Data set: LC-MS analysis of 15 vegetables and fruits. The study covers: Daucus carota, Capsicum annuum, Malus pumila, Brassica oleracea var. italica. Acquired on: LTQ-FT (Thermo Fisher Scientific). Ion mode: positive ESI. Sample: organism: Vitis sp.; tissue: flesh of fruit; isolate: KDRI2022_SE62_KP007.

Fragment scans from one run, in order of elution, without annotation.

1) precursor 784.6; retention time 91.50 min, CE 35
767.0 -- 33.0
741.3 -- 44.8
707.3 -- 76.9
698.5 -- 53.8
655.3 -- 42.1
541.3 -- 62.7
505.8 -- 100.0
484.4 -- 66.0
471.2 -- 33.6
451.3 -- 45.7
429.2 -- 68.0
407.3 -- 42.1
364.4 -- 60.4
352.9 -- 34.2
352.1 -- 44.9
349.4 -- 53.5
315.3 -- 31.8
242.9 -- 69.8

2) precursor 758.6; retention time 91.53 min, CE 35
758.9 -- 38.1
741.0 -- 35.4
740.0 -- 43.0
739.4 -- 43.2
729.7 -- 53.9
701.3 -- 73.3
686.5 -- 42.7
682.1 -- 33.9
651.3 -- 39.3
592.2 -- 39.8
583.5 -- 29.7
578.7 -- 46.3
575.3 -- 79.5
554.0 -- 28.5
536.9 -- 38.3
502.4 -- 100.0
499.2 -- 42.2
460.3 -- 58.3

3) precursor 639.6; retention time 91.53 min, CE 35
621.4 -- 100.0
611.5 -- 12.1
610.3 -- 11.7
594.4 -- 7.8
579.1 -- 22.1
563.7 -- 8.6
509.4 -- 10.0
407.3 -- 10.9
406.6 -- 35.3
405.6 -- 10.6
391.4 -- 7.8
389.3 -- 60.1
387.3 -- 22.1
369.2 -- 12.8
367.3 -- 9.4
365.2 -- 9.5
333.2 -- 10.1
243.3 -- 8.5

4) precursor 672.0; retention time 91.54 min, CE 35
654.9 -- 78.0
654.1 -- 26.2
653.3 -- 100.0
626.3 -- 17.1
614.8 -- 11.9
597.5 -- 15.9
584.5 -- 25.2
566.7 -- 22.5
564.4 -- 12.9
513.8 -- 24.5
497.5 -- 17.1
480.6 -- 10.4
446.3 -- 12.1
443.3 -- 22.0
434.9 -- 11.3
430.2 -- 17.3
349.5 -- 18.6
249.5 -- 29.4

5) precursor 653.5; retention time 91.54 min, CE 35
635.7 -- 100.0
635.1 -- 16.7
617.6 -- 2.8
607.4 -- 5.1
579.4 -- 3.8
565.1 -- 2.7
533.3 -- 2.7
471.3 -- 3.2
455.2 -- 3.4
443.7 -- 2.1
407.0 -- 3.1
401.5 -- 2.7
389.2 -- 2.0
349.2 -- 2.0
345.2 -- 2.4
323.3 -- 3.6
252.9 -- 2.2

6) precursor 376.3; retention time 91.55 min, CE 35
359.2 -- 2.2
358.3 -- 100.0

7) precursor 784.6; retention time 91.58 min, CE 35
766.4 -- 47.2
754.8 -- 56.4
748.9 -- 64.5
737.9 -- 100.0
722.3 -- 53.4
710.5 -- 47.7
707.5 -- 69.1
703.4 -- 51.3
701.6 -- 50.3
694.4 -- 56.4
660.0 -- 62.6
654.2 -- 51.5
522.3 -- 46.1
502.6 -- 46.1
488.5 -- 53.0
447.1 -- 76.4
367.1 -- 43.1
336.5 -- 54.6

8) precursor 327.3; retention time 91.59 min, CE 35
310.2 -- 100.0
309.3 -- 5.4
297.3 -- 2.2
292.3 -- 4.4
282.3 -- 11.2
254.3 -- 2.1
250.2 -- 9.2
249.3 -- 3.2
228.2 -- 5.0
227.2 -- 2.2
214.1 -- 3.5
213.1 -- 2.1
154.9 -- 2.5
143.0 -- 2.1
141.1 -- 2.1
128.9 -- 2.1

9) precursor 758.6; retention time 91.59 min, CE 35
740.5 -- 100.0
711.8 -- 31.1
697.0 -- 60.9
691.6 -- 32.7
670.6 -- 37.8
628.5 -- 26.1
606.6 -- 30.1
556.6 -- 26.6
550.5 -- 27.2
530.2 -- 24.7
506.3 -- 34.2
449.5 -- 38.2
434.9 -- 22.6
429.0 -- 37.9
413.1 -- 37.1
389.4 -- 57.6
365.1 -- 35.0
252.7 -- 28.8

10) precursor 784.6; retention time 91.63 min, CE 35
784.5 -- 37.1
766.2 -- 55.2
765.4 -- 91.1
750.1 -- 38.5
749.5 -- 53.4
741.3 -- 32.5
733.2 -- 34.7
724.4 -- 60.8
721.4 -- 100.0
689.4 -- 79.8
654.5 -- 42.6
570.2 -- 27.2
548.2 -- 67.1
485.0 -- 44.8
432.1 -- 65.2
357.2 -- 37.9
324.4 -- 55.7
253.1 -- 85.4

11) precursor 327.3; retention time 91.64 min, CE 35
311.1 -- 2.6
310.2 -- 100.0
309.3 -- 10.3
297.2 -- 2.4
292.3 -- 3.8
282.3 -- 6.9
250.2 -- 7.1
249.2 -- 2.1
228.2 -- 4.8
214.1 -- 6.2
213.1 -- 2.2
155.0 -- 2.3
144.0 -- 2.8
142.9 -- 2.3
129.9 -- 3.5
128.8 -- 3.1

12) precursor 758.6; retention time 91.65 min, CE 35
749.8 -- 16.6
740.5 -- 100.0
716.8 -- 41.7
712.2 -- 19.6
697.5 -- 26.2
691.1 -- 21.4
644.4 -- 17.4
598.5 -- 23.7
492.2 -- 23.8
432.5 -- 30.2
429.6 -- 16.7
415.3 -- 26.0
363.2 -- 36.7
321.2 -- 28.5
307.3 -- 19.8
304.9 -- 20.0
287.2 -- 39.2
281.2 -- 49.7

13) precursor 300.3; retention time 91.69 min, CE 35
282.2 -- 100.0
255.1 -- 2.0
254.3 -- 2.5

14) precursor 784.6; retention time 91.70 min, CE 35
767.1 -- 82.4
765.7 -- 67.7
746.2 -- 64.5
740.9 -- 52.4
724.6 -- 57.1
662.6 -- 43.9
649.8 -- 43.5
599.4 -- 68.3
588.2 -- 66.0
531.3 -- 53.0
521.2 -- 51.9
502.5 -- 100.0
498.4 -- 88.8
479.2 -- 55.1
416.4 -- 65.1
378.5 -- 69.0
314.5 -- 49.3
313.3 -- 46.6

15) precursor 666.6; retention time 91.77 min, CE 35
650.4 -- 13.3
649.5 -- 18.5
648.4 -- 100.0
638.3 -- 12.6
632.4 -- 12.5
621.6 -- 17.1
606.5 -- 19.4
600.4 -- 23.9
592.1 -- 10.5
580.5 -- 12.7
568.5 -- 10.5
534.2 -- 23.7
533.3 -- 10.9
509.2 -- 11.3
476.7 -- 22.9
406.5 -- 15.4
361.2 -- 18.9
340.4 -- 11.1

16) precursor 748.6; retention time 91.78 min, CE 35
730.3 -- 100.0
718.5 -- 41.6
693.8 -- 35.4
690.2 -- 41.8
688.7 -- 25.7
685.1 -- 22.7
676.5 -- 18.7
671.8 -- 23.2
645.9 -- 27.1
619.3 -- 27.5
580.5 -- 17.7
446.3 -- 23.4
418.4 -- 18.9
363.4 -- 34.7
309.0 -- 17.9
281.3 -- 17.9
273.1 -- 20.5
239.3 -- 27.9

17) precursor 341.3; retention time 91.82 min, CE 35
323.2 -- 100.0
305.3 -- 5.3
299.3 -- 2.2
295.2 -- 2.5
247.1 -- 5.5
223.1 -- 2.1
187.0 -- 2.1
173.0 -- 3.5
169.1 -- 3.2
143.0 -- 2.6
135.1 -- 2.7
121.1 -- 3.1

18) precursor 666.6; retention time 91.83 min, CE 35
649.5 -- 19.3
648.7 -- 100.0
647.9 -- 41.5
643.1 -- 40.7
630.2 -- 57.2
620.3 -- 28.7
612.6 -- 55.6
610.4 -- 49.3
605.4 -- 39.1
589.3 -- 27.4
576.4 -- 37.6
553.6 -- 30.4
477.8 -- 24.5
435.3 -- 23.6
433.4 -- 40.8
329.4 -- 19.6
318.3 -- 22.0
236.5 -- 20.3

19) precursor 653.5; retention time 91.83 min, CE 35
635.7 -- 100.0
634.8 -- 9.0
608.5 -- 2.4
593.7 -- 2.3
586.4 -- 2.2
579.1 -- 2.5
455.6 -- 2.1
423.2 -- 2.0
406.9 -- 2.2
403.1 -- 3.9
389.3 -- 2.8
387.3 -- 3.5
323.2 -- 2.2
265.1 -- 2.6
247.2 -- 3.3

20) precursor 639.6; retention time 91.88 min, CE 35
623.0 -- 11.4
622.3 -- 16.4
621.4 -- 100.0
611.7 -- 15.3
581.2 -- 8.8
579.7 -- 11.8
483.0 -- 5.9
467.5 -- 8.8
459.4 -- 6.4
407.0 -- 52.4
389.4 -- 64.3
387.1 -- 24.9
369.2 -- 14.6
345.3 -- 9.0
335.4 -- 7.1
333.7 -- 7.4
311.7 -- 7.5
283.3 -- 7.6

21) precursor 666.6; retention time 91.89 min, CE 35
648.6 -- 100.0
637.6 -- 22.0
631.3 -- 18.3
629.5 -- 20.1
625.2 -- 16.9
623.6 -- 18.1
622.2 -- 14.3
621.2 -- 25.9
609.8 -- 32.7
606.8 -- 17.7
599.5 -- 21.5
568.7 -- 12.5
541.3 -- 14.6
535.0 -- 18.6
518.2 -- 25.2
511.6 -- 13.3
394.5 -- 13.8
251.0 -- 23.0

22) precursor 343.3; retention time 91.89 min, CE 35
325.2 -- 100.0
307.3 -- 4.9
301.0 -- 3.4
273.1 -- 2.5
175.2 -- 2.8
137.0 -- 2.0
123.0 -- 3.4
108.9 -- 2.4

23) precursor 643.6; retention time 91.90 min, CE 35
643.5 -- 94.4
634.4 -- 46.3
626.2 -- 32.4
625.4 -- 100.0
611.2 -- 39.6
597.7 -- 28.6
545.4 -- 23.5
542.9 -- 30.4
539.7 -- 31.1
500.9 -- 24.2
451.3 -- 35.0
449.2 -- 35.1
425.5 -- 25.9
399.3 -- 23.1
353.3 -- 26.8
336.5 -- 43.0
335.6 -- 66.5
197.1 -- 24.5

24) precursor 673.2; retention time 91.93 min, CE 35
673.6 -- 11.0
656.3 -- 58.6
655.4 -- 86.2
654.7 -- 100.0
641.1 -- 20.1
637.1 -- 25.2
623.4 -- 10.5
615.6 -- 19.3
613.5 -- 11.2
601.3 -- 17.6
571.3 -- 15.2
505.2 -- 11.5
499.2 -- 11.6
436.3 -- 13.6
372.5 -- 10.6
313.0 -- 10.9
264.9 -- 13.2
252.9 -- 11.4

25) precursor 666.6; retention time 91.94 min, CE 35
649.7 -- 41.5
648.2 -- 100.0
630.8 -- 18.0
625.1 -- 17.6
621.4 -- 15.0
606.2 -- 27.6
597.2 -- 17.9
590.4 -- 26.1
578.2 -- 15.8
536.6 -- 21.4
515.9 -- 27.3
479.2 -- 14.0
461.8 -- 24.5
414.2 -- 19.6
351.6 -- 13.7
340.4 -- 15.3
311.3 -- 18.7
305.1 -- 18.6

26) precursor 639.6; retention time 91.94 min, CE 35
622.2 -- 19.1
621.3 -- 100.0
611.5 -- 35.5
607.9 -- 10.2
603.3 -- 13.2
597.9 -- 9.4
593.5 -- 15.6
584.8 -- 13.5
579.4 -- 14.8
565.1 -- 24.6
477.1 -- 11.9
407.1 -- 78.1
389.2 -- 64.6
387.1 -- 34.3
371.3 -- 19.1
369.1 -- 22.6
249.3 -- 10.1
209.2 -- 9.6

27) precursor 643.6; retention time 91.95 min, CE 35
626.4 -- 55.2
625.4 -- 100.0
607.9 -- 26.5
598.5 -- 26.5
596.5 -- 30.2
590.6 -- 44.4
585.6 -- 26.8
555.7 -- 39.9
513.7 -- 32.8
510.9 -- 26.5
493.8 -- 27.8
471.2 -- 27.7
439.7 -- 29.0
377.3 -- 39.9
337.1 -- 33.1
335.8 -- 29.3
335.2 -- 52.1
253.2 -- 39.1

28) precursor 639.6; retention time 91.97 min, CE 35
622.1 -- 10.2
621.4 -- 100.0
611.5 -- 18.0
579.4 -- 12.8
565.5 -- 15.3
563.4 -- 10.7
489.9 -- 11.4
477.3 -- 11.1
435.4 -- 9.4
407.0 -- 56.8
399.0 -- 12.9
389.4 -- 94.6
387.3 -- 37.9
371.3 -- 46.3
369.4 -- 30.2
353.0 -- 15.3
331.2 -- 24.2
204.8 -- 19.1

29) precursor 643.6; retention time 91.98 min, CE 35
643.7 -- 33.5
633.7 -- 10.4
626.4 -- 10.3
625.5 -- 100.0
611.4 -- 18.7
608.2 -- 13.5
607.4 -- 12.3
599.6 -- 17.6
585.2 -- 12.9
583.3 -- 15.8
581.3 -- 10.7
573.3 -- 11.2
569.4 -- 15.5
555.0 -- 13.2
545.4 -- 16.0
485.6 -- 13.8
464.0 -- 14.3
309.1 -- 19.8

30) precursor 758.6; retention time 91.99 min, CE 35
741.5 -- 100.0
740.5 -- 37.5
725.3 -- 39.8
699.0 -- 41.7
685.9 -- 33.2
629.8 -- 68.9
615.4 -- 70.2
601.5 -- 36.5
565.1 -- 30.9
553.1 -- 34.3
535.5 -- 39.3
455.2 -- 31.6
433.1 -- 50.0
415.8 -- 31.9
401.3 -- 32.7
376.6 -- 28.0
365.3 -- 34.4
311.5 -- 29.4

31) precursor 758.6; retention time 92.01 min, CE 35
742.8 -- 47.1
740.6 -- 84.3
739.7 -- 94.1
727.4 -- 81.5
722.5 -- 100.0
714.1 -- 65.4
712.7 -- 42.4
687.9 -- 41.5
665.4 -- 92.8
618.0 -- 47.4
610.6 -- 51.3
490.8 -- 39.4
445.3 -- 43.7
411.3 -- 36.4
400.6 -- 59.2
392.2 -- 32.5
379.5 -- 34.9
247.0 -- 35.6

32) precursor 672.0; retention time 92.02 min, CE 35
655.6 -- 23.4
654.8 -- 60.0
653.4 -- 100.0
636.1 -- 12.0
635.2 -- 11.7
626.1 -- 16.0
625.2 -- 24.7
623.7 -- 14.8
613.5 -- 34.6
574.9 -- 13.1
564.0 -- 14.1
555.5 -- 10.2
525.2 -- 11.1
494.1 -- 11.6
473.4 -- 14.2
423.4 -- 11.2
417.8 -- 11.1
277.3 -- 11.8

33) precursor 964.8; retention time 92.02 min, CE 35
964.6 -- 50.0
947.8 -- 100.0
946.4 -- 30.1
919.1 -- 45.9
912.6 -- 38.7
884.8 -- 40.0
876.6 -- 25.0
844.9 -- 25.7
802.0 -- 25.4
760.2 -- 55.0
744.6 -- 31.3
730.5 -- 30.0
674.3 -- 36.5
662.2 -- 67.6
644.4 -- 76.8
589.1 -- 76.0
498.3 -- 25.4
313.9 -- 33.3

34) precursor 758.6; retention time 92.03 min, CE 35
740.8 -- 100.0
714.8 -- 76.5
713.0 -- 51.0
701.6 -- 48.0
699.7 -- 42.7
688.8 -- 38.0
671.8 -- 37.6
659.5 -- 49.4
645.5 -- 56.9
628.7 -- 40.2
581.1 -- 36.0
496.2 -- 46.1
463.3 -- 46.6
449.3 -- 36.3
444.5 -- 61.8
425.5 -- 62.4
395.3 -- 40.5
337.5 -- 58.3

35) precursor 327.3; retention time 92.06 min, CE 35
310.2 -- 100.0
292.3 -- 5.7
282.3 -- 10.6
250.3 -- 5.8
228.2 -- 5.4
214.1 -- 4.0
156.0 -- 2.7
130.0 -- 2.6
128.9 -- 3.7

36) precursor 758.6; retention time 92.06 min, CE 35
758.7 -- 92.5
740.5 -- 86.4
728.9 -- 100.0
723.3 -- 63.6
722.5 -- 62.0
699.7 -- 56.0
691.5 -- 39.3
660.0 -- 52.7
653.7 -- 46.6
612.3 -- 70.2
596.4 -- 45.9
537.6 -- 61.4
502.4 -- 86.7
483.4 -- 74.9
481.5 -- 49.4
461.6 -- 75.8
339.3 -- 49.7
267.1 -- 44.0

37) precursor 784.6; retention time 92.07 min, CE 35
767.3 -- 90.1
766.5 -- 100.0
747.8 -- 60.6
725.5 -- 45.7
715.4 -- 37.3
712.8 -- 30.5
708.1 -- 62.1
701.0 -- 29.0
700.2 -- 43.7
687.5 -- 40.4
581.4 -- 31.0
578.3 -- 28.2
522.5 -- 30.3
502.5 -- 50.2
486.2 -- 46.6
473.8 -- 34.6
468.2 -- 37.8
383.3 -- 42.8

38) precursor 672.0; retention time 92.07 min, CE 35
655.3 -- 13.4
654.5 -- 16.4
653.3 -- 100.0
626.7 -- 12.3
625.9 -- 18.5
622.4 -- 16.7
571.3 -- 16.4
567.8 -- 15.5
567.1 -- 23.6
539.8 -- 26.9
533.6 -- 15.0
530.7 -- 13.2
513.3 -- 22.4
481.6 -- 13.0
467.2 -- 11.7
461.3 -- 14.3
448.3 -- 19.8
319.2 -- 16.7

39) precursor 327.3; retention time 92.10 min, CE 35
310.2 -- 100.0
300.3 -- 2.8
297.2 -- 3.1
292.3 -- 5.7
282.3 -- 7.8
250.2 -- 4.5
228.1 -- 5.9
227.0 -- 2.3
214.2 -- 6.9
212.9 -- 3.3
144.0 -- 2.2
128.9 -- 2.4
111.0 -- 2.2

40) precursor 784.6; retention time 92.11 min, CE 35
766.5 -- 100.0
765.7 -- 23.4
761.8 -- 37.1
749.3 -- 32.6
747.9 -- 22.6
726.6 -- 29.9
706.4 -- 21.4
696.3 -- 40.0
694.4 -- 43.0
671.8 -- 31.7
615.2 -- 42.0
598.5 -- 73.1
595.1 -- 51.4
539.4 -- 30.0
520.5 -- 32.9
489.2 -- 23.4
479.4 -- 20.0
421.2 -- 22.6

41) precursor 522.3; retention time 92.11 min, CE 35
505.3 -- 100.0
504.5 -- 86.7
486.4 -- 10.2
485.6 -- 7.5
465.7 -- 6.1
462.1 -- 12.6
460.4 -- 4.8
434.2 -- 8.0
432.6 -- 4.7
424.7 -- 8.6
423.2 -- 4.9
422.5 -- 8.3
409.0 -- 4.5
372.8 -- 6.4
361.5 -- 8.6
337.6 -- 5.6
325.8 -- 7.1
184.1 -- 15.7

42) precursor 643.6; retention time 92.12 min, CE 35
643.9 -- 46.9
626.1 -- 35.1
625.4 -- 68.9
593.7 -- 16.7
588.6 -- 16.0
585.6 -- 39.2
580.6 -- 16.4
551.0 -- 21.4
545.4 -- 31.2
469.5 -- 15.9
445.7 -- 16.3
437.4 -- 23.4
435.3 -- 17.0
419.3 -- 16.1
385.3 -- 15.9
374.5 -- 16.5
335.5 -- 100.0
299.2 -- 22.5

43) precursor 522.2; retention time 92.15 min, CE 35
505.0 -- 100.0
503.4 -- 24.5
491.6 -- 5.3
475.4 -- 13.9
464.3 -- 3.9
463.6 -- 9.2
428.7 -- 6.4
402.7 -- 4.7
384.9 -- 6.9
379.6 -- 9.7
378.0 -- 3.6
363.2 -- 3.8
335.2 -- 3.5
287.7 -- 4.2
268.9 -- 7.8
259.3 -- 3.4
246.3 -- 5.2
184.0 -- 13.9

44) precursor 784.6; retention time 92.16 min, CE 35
766.4 -- 91.5
750.7 -- 46.8
749.0 -- 49.2
717.3 -- 30.0
711.6 -- 30.7
704.3 -- 40.6
702.8 -- 97.9
694.2 -- 100.0
635.3 -- 49.3
613.1 -- 89.7
587.4 -- 39.0
583.5 -- 32.6
579.3 -- 36.3
313.5 -- 29.8
306.2 -- 43.8
297.8 -- 40.3
282.9 -- 46.4
224.1 -- 42.3

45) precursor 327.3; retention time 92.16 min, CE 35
310.3 -- 100.0
309.6 -- 16.0
297.1 -- 4.2
292.3 -- 6.1
282.2 -- 9.1
250.2 -- 8.0
249.2 -- 2.8
228.2 -- 5.6
227.2 -- 2.1
214.2 -- 6.0
213.1 -- 2.4
155.0 -- 2.3
143.0 -- 3.4
130.0 -- 2.4
128.9 -- 3.7
111.0 -- 2.4
96.9 -- 3.1

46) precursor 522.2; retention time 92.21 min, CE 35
513.5 -- 3.4
505.2 -- 100.0
504.5 -- 38.0
503.4 -- 10.3
486.5 -- 4.2
485.3 -- 3.5
478.4 -- 8.5
443.4 -- 5.8
434.6 -- 3.6
433.5 -- 5.8
420.6 -- 5.7
416.4 -- 4.0
407.1 -- 3.7
350.8 -- 4.2
332.1 -- 3.6
291.0 -- 3.9
191.1 -- 3.6
184.0 -- 15.3

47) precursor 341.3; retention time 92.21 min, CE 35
323.2 -- 100.0
305.2 -- 4.9
295.1 -- 3.9
247.2 -- 2.8
245.2 -- 2.3
223.1 -- 2.9
211.1 -- 2.4
183.1 -- 2.5
173.1 -- 7.3
169.0 -- 2.7
158.9 -- 3.5
142.9 -- 3.9
135.0 -- 5.3
121.0 -- 5.7
109.0 -- 2.3

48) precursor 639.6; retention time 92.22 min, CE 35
623.5 -- 18.0
622.6 -- 100.0
621.7 -- 31.2
611.4 -- 15.6
599.8 -- 11.7
591.5 -- 18.1
583.5 -- 16.6
425.5 -- 12.4
408.2 -- 24.6
407.3 -- 23.5
406.2 -- 14.9
390.3 -- 59.6
389.3 -- 47.2
388.4 -- 26.8
387.5 -- 14.7
371.2 -- 20.5
370.4 -- 13.0
249.4 -- 13.7

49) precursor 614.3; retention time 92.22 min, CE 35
597.5 -- 63.0
596.3 -- 52.0
595.6 -- 34.3
579.0 -- 46.9
568.5 -- 20.2
567.7 -- 100.0
544.4 -- 20.8
527.9 -- 20.5
525.7 -- 26.6
524.1 -- 15.7
478.2 -- 26.8
454.7 -- 23.1
405.5 -- 21.4
383.4 -- 15.7
374.2 -- 19.7
323.4 -- 18.9
267.0 -- 38.2
221.0 -- 22.4

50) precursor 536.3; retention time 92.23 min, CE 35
518.4 -- 4.8
517.5 -- 7.1
505.2 -- 100.0
489.6 -- 2.1
487.4 -- 7.5
476.5 -- 2.5
425.3 -- 2.4
399.0 -- 4.1
385.0 -- 7.2
383.1 -- 2.9
363.1 -- 2.6
340.2 -- 2.2
265.1 -- 6.6
263.2 -- 2.1

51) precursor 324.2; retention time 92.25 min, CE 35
268.1 -- 100.0
212.1 -- 3.8

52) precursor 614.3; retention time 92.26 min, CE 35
597.3 -- 33.2
596.1 -- 100.0
579.6 -- 18.2
573.4 -- 26.0
567.9 -- 95.3
556.5 -- 17.3
555.4 -- 22.0
521.2 -- 20.7
516.3 -- 31.3
501.3 -- 16.7
467.7 -- 19.5
460.8 -- 21.7
445.6 -- 20.0
405.5 -- 19.6
399.4 -- 16.8
379.3 -- 19.5
319.2 -- 17.2
307.5 -- 20.7

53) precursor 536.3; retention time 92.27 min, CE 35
518.4 -- 5.9
517.4 -- 3.8
505.1 -- 100.0
502.3 -- 2.4
500.6 -- 2.1
487.2 -- 3.5
474.3 -- 2.4
457.5 -- 3.1
399.1 -- 5.3
384.9 -- 9.3
383.1 -- 3.3
362.4 -- 2.2
265.0 -- 5.8
263.1 -- 2.8

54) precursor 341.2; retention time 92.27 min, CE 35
323.2 -- 100.0
313.2 -- 2.4
305.2 -- 6.2
299.1 -- 2.3
295.3 -- 3.3
247.2 -- 6.6
183.1 -- 3.4
172.9 -- 5.7
169.1 -- 3.4
143.0 -- 3.1
135.0 -- 3.7
121.1 -- 3.0

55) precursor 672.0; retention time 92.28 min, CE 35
655.4 -- 39.9
654.5 -- 13.5
653.3 -- 100.0
626.6 -- 20.6
622.3 -- 26.3
611.7 -- 22.5
608.0 -- 16.4
579.4 -- 14.9
567.1 -- 14.6
553.2 -- 13.9
513.2 -- 17.2
442.5 -- 14.9
439.4 -- 12.9
419.5 -- 13.2
393.2 -- 12.5
383.3 -- 12.4
375.4 -- 14.4
281.2 -- 15.9

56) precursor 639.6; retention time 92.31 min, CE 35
622.3 -- 16.8
621.4 -- 72.3
611.6 -- 31.0
607.3 -- 12.9
604.6 -- 11.4
579.4 -- 10.9
565.3 -- 8.5
561.3 -- 8.8
547.8 -- 12.1
457.3 -- 12.7
411.4 -- 9.1
407.0 -- 39.4
389.3 -- 100.0
387.3 -- 28.0
371.2 -- 8.8
351.3 -- 13.0
327.2 -- 8.9
237.4 -- 10.5

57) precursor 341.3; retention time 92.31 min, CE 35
323.2 -- 100.0
305.2 -- 6.2
295.1 -- 2.9
287.2 -- 2.2
253.1 -- 2.1
247.3 -- 3.0
223.3 -- 2.9
208.9 -- 2.4
187.0 -- 2.5
183.1 -- 2.8
173.0 -- 6.2
168.9 -- 2.7
159.0 -- 2.7
151.0 -- 2.6
148.9 -- 2.3
143.0 -- 3.9
135.0 -- 3.0
121.0 -- 5.4

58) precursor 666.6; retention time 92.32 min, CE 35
656.9 -- 73.6
651.0 -- 54.7
648.3 -- 70.6
635.2 -- 72.7
631.2 -- 82.3
630.0 -- 83.4
599.5 -- 73.9
592.4 -- 71.3
554.6 -- 100.0
521.5 -- 57.8
382.3 -- 55.2
380.3 -- 72.3
344.2 -- 58.0
329.2 -- 54.8
313.0 -- 47.5
311.4 -- 93.7
240.1 -- 55.3
204.1 -- 61.3

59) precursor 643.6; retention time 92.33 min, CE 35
643.6 -- 63.4
626.2 -- 69.1
625.3 -- 100.0
607.5 -- 18.9
599.6 -- 19.8
585.6 -- 17.9
569.3 -- 17.8
543.9 -- 16.0
527.6 -- 29.1
476.9 -- 23.8
423.3 -- 18.1
402.4 -- 22.8
385.3 -- 22.3
381.0 -- 16.1
336.4 -- 24.0
335.6 -- 53.9
323.1 -- 15.8
245.3 -- 18.2

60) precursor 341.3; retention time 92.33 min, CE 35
325.2 -- 100.0
307.3 -- 4.3
301.2 -- 6.7
249.2 -- 3.4
174.7 -- 4.1
137.1 -- 4.7
123.0 -- 4.0
110.9 -- 2.0
109.1 -- 2.6

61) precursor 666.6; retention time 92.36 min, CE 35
666.6 -- 16.2
649.7 -- 41.3
648.4 -- 100.0
632.3 -- 18.7
620.3 -- 27.6
608.0 -- 41.3
574.6 -- 30.2
536.4 -- 17.5
516.3 -- 16.7
499.0 -- 24.5
446.9 -- 15.7
433.5 -- 15.1
423.8 -- 40.7
311.3 -- 19.8
285.7 -- 27.8
278.1 -- 16.1
254.8 -- 19.4
249.3 -- 19.6

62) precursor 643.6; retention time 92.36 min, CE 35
643.8 -- 51.5
626.6 -- 18.0
625.3 -- 100.0
620.3 -- 29.3
606.4 -- 20.5
583.6 -- 41.4
580.5 -- 17.2
523.4 -- 15.9
511.5 -- 19.4
509.4 -- 24.9
499.2 -- 19.3
495.4 -- 20.5
399.3 -- 24.7
372.3 -- 19.6
371.6 -- 26.8
356.1 -- 28.5
335.5 -- 54.3
325.1 -- 22.4

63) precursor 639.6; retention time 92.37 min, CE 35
639.6 -- 11.7
622.3 -- 19.2
621.5 -- 100.0
611.5 -- 39.6
605.5 -- 8.4
583.6 -- 11.7
579.4 -- 20.2
476.9 -- 9.6
439.0 -- 7.8
409.4 -- 8.4
406.7 -- 26.8
389.3 -- 92.7
387.3 -- 40.9
377.4 -- 10.5
371.1 -- 19.4
369.3 -- 38.5
285.2 -- 11.2
205.0 -- 13.3

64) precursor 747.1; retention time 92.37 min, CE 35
737.1 -- 35.0
730.4 -- 21.6
729.6 -- 57.1
728.5 -- 100.0
715.6 -- 29.2
714.9 -- 19.7
710.5 -- 58.0
685.0 -- 45.5
675.9 -- 32.8
673.4 -- 35.3
665.6 -- 32.2
631.4 -- 22.2
620.1 -- 28.0
577.2 -- 34.7
427.2 -- 19.1
381.3 -- 19.2
265.2 -- 28.0
219.2 -- 29.9

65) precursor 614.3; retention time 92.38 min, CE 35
597.0 -- 45.7
596.3 -- 100.0
579.5 -- 14.5
578.5 -- 19.1
573.1 -- 20.3
548.9 -- 18.5
537.9 -- 16.9
510.7 -- 23.8
457.3 -- 21.8
439.1 -- 15.0
416.9 -- 14.3
410.6 -- 18.1
407.2 -- 23.8
337.5 -- 16.3
314.3 -- 19.9
308.3 -- 16.5
281.3 -- 25.1
219.3 -- 14.9

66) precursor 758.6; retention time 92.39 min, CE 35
740.4 -- 100.0
739.3 -- 33.9
703.8 -- 26.1
695.4 -- 23.9
680.6 -- 26.2
673.2 -- 23.5
667.6 -- 59.2
665.6 -- 32.4
617.2 -- 25.1
526.5 -- 33.3
502.7 -- 43.8
496.4 -- 43.9
443.4 -- 34.1
439.5 -- 24.5
427.3 -- 46.0
391.1 -- 22.4
327.2 -- 23.5
254.1 -- 27.8

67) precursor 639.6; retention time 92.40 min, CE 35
622.5 -- 13.6
621.4 -- 97.1
611.6 -- 39.2
595.7 -- 10.5
579.4 -- 12.5
508.9 -- 14.3
430.0 -- 11.9
425.4 -- 9.3
406.9 -- 61.2
389.3 -- 100.0
387.1 -- 41.8
373.3 -- 10.4
371.0 -- 19.3
369.3 -- 21.1
367.3 -- 11.1
351.7 -- 11.6
295.2 -- 9.4
271.4 -- 14.6

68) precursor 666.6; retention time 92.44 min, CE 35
649.9 -- 45.0
649.1 -- 65.4
648.2 -- 100.0
623.3 -- 28.6
522.6 -- 38.7
503.4 -- 26.5
492.6 -- 36.4
489.0 -- 26.1
473.7 -- 25.2
439.5 -- 17.9
436.0 -- 17.2
431.3 -- 21.5
372.9 -- 21.0
359.2 -- 41.0
334.3 -- 19.7
322.1 -- 19.0
311.2 -- 18.9
269.1 -- 24.4

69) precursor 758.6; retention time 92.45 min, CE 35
740.8 -- 62.2
740.1 -- 100.0
722.6 -- 46.5
713.7 -- 34.4
700.9 -- 26.8
699.8 -- 35.3
688.3 -- 30.4
625.3 -- 35.9
540.8 -- 32.8
527.2 -- 34.4
496.6 -- 26.4
478.4 -- 33.4
408.0 -- 31.5
393.3 -- 44.3
347.1 -- 41.1
325.4 -- 28.7
305.0 -- 38.7
281.5 -- 26.8

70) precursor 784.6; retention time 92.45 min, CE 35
754.2 -- 42.9
725.7 -- 57.3
703.8 -- 53.8
683.9 -- 37.9
655.4 -- 100.0
617.1 -- 79.0
523.6 -- 48.9
522.5 -- 84.3
515.4 -- 51.5
502.4 -- 69.7
489.2 -- 53.9
457.5 -- 38.7
447.4 -- 97.0
385.3 -- 35.9
383.4 -- 39.7
369.2 -- 39.1
311.2 -- 68.4
265.3 -- 41.5

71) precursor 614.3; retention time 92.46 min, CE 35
597.2 -- 72.7
596.4 -- 100.0
595.7 -- 35.4
579.3 -- 21.7
573.4 -- 44.2
572.3 -- 20.9
567.9 -- 76.4
564.6 -- 23.8
548.5 -- 24.6
533.0 -- 49.5
526.5 -- 22.1
495.3 -- 27.1
483.3 -- 21.8
454.9 -- 22.4
426.5 -- 29.2
321.1 -- 45.5
306.2 -- 25.6
242.4 -- 22.1

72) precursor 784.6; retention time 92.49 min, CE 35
778.7 -- 38.7
766.4 -- 100.0
749.4 -- 43.9
731.6 -- 42.3
704.6 -- 27.8
702.0 -- 27.1
691.9 -- 32.3
637.0 -- 46.5
610.4 -- 26.7
585.7 -- 47.5
522.5 -- 37.8
521.0 -- 27.4
500.5 -- 26.2
454.5 -- 32.2
336.3 -- 27.9
329.0 -- 26.6
291.5 -- 37.4
257.2 -- 49.2

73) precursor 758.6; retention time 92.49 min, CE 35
740.1 -- 100.0
720.4 -- 34.6
704.3 -- 81.4
700.4 -- 27.1
696.6 -- 28.5
605.0 -- 40.8
530.4 -- 22.3
502.4 -- 27.4
476.5 -- 23.0
465.4 -- 28.0
439.5 -- 23.1
415.6 -- 31.0
348.4 -- 25.1
303.1 -- 49.7
293.2 -- 26.8
267.1 -- 25.8
242.3 -- 24.6
237.2 -- 58.0

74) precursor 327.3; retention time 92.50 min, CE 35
310.2 -- 100.0
309.3 -- 9.0
300.4 -- 2.3
292.3 -- 2.9
291.7 -- 2.4
282.2 -- 12.5
250.1 -- 6.6
249.1 -- 3.2
228.1 -- 5.8
214.1 -- 5.2
213.1 -- 2.2
140.9 -- 2.6
130.0 -- 2.0
129.0 -- 2.9
96.9 -- 2.1
